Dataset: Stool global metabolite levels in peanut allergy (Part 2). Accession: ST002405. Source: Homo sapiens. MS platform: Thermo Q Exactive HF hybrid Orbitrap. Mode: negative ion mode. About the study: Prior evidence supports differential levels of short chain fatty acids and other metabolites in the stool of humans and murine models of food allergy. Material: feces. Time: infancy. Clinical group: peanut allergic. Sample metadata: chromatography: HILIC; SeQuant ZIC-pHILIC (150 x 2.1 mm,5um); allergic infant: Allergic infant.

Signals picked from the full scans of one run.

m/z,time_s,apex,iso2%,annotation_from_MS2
190.0933,573,5.7e5,-,
328.1150,573,4.4e5,-,
325.1142,575,3.9e6,-,
180.0660,575,2.0e6,-,
135.0290,578,8.2e6,1,
302.0994,578,5.0e5,-,
290.0884,579,1.7e7,1,
175.0605,579,5.1e6,1,
166.9818,579,7.7e5,-,
236.0773,579,5.5e5,11,
458.1166,582,1.5e6,3,
167.0599,582,1.3e6,-,
215.0669,584,8.8e5,-,
128.0345,584,5.5e5,-,
182.0313,584,5.3e5,-,
163.0608,584,5.1e5,-,
167.0203,585,1.3e8,-,
335.0496,585,2.1e7,1,
168.0175,585,1.5e6,-,
189.0025,585,9.5e5,-,
357.0311,585,4.5e5,-,
251.0032,585,4.5e5,-,
167.0584,587,9.1e5,-,
391.0743,589,2.3e6,2,
166.9810,589,1.1e6,-,
195.0505,590,3.7e6,1,
165.0012,590,4.3e5,-,
447.0992,590,4.2e5,-,
223.0457,592,3.6e7,1,
386.1304,592,6.8e5,-,
389.0938,593,6.9e5,-,
339.0739,593,5.9e5,-,
165.0781,593,5.4e5,-,
167.0601,593,4.7e5,-,
165.0398,595,6.1e7,1,
191.0556,595,3.0e7,1,
333.0688,595,1.6e6,-,
331.0882,595,1.2e6,2,
357.1038,595,1.1e6,-,
292.1037,595,7.5e5,-,
367.1244,595,6.7e5,-,
222.0979,595,6.3e5,-,
245.0429,595,6.3e5,11,
206.1030,598,3.2e6,-,
201.0400,600,1.6e6,-,
144.1023,600,9.7e5,-,
149.0448,601,2.3e6,-,
188.0560,601,7.7e5,-,
173.0926,604,1.1e6,-,
172.0610,604,9.8e5,-,
326.0992,604,6.3e5,-,
345.1038,606,1.0e6,11,
248.0775,606,8.3e5,-,
212.0673,606,4.5e5,-,
135.0444,606,4.3e5,-,
280.1039,609,6.5e5,-,
179.0555,611,3.9e7,1,
359.1197,611,2.4e6,-,C12H23O12-
96.9687,612,5.0e6,34,
202.0717,615,6.5e6,-,C8H12NO5-
371.0831,615,1.6e6,2,C12H19O13-
102.0551,615,4.4e5,-,
191.0193,617,9.0e6,1,
129.0184,617,7.4e6,-,
327.1295,619,4.3e5,2,
138.0188,622,1.8e6,-,
216.0510,622,4.3e5,10,
217.0482,623,1.1e6,23,
373.0987,623,4.1e5,-,
181.0712,626,1.8e7,1,
278.0881,626,4.5e5,18,
308.0990,628,8.7e6,1,C11H18NO9-
207.0507,631,3.2e6,2,
193.0350,631,1.3e6,-,
219.0507,631,5.9e5,-,
112.9847,631,4.4e5,-,
205.0350,632,3.7e6,-,
209.0663,634,1.8e6,-,C7H13O7-
88.0393,634,1.5e6,-,
128.0345,635,5.2e5,-,
151.0255,636,6.7e5,-,
165.0398,640,4.2e7,-,
331.0882,640,1.5e6,3,
339.0739,640,6.3e5,2,
221.0664,642,1.2e6,-,
188.0560,642,7.1e5,-,
175.0606,646,4.7e6,1,
230.0127,646,4.0e5,-,
195.0506,648,6.7e6,1,
275.0884,648,4.5e5,-,
163.0607,649,1.1e6,-,
173.0087,651,7.1e5,-,
284.1251,651,4.0e5,-,
233.0302,652,4.6e7,1,
112.9869,652,1.1e7,-,
101.0233,652,2.3e6,-,
237.0613,652,4.2e5,3,
233.0954,654,4.2e5,-,
118.0500,655,2.2e6,-,
113.0235,655,6.0e5,-,
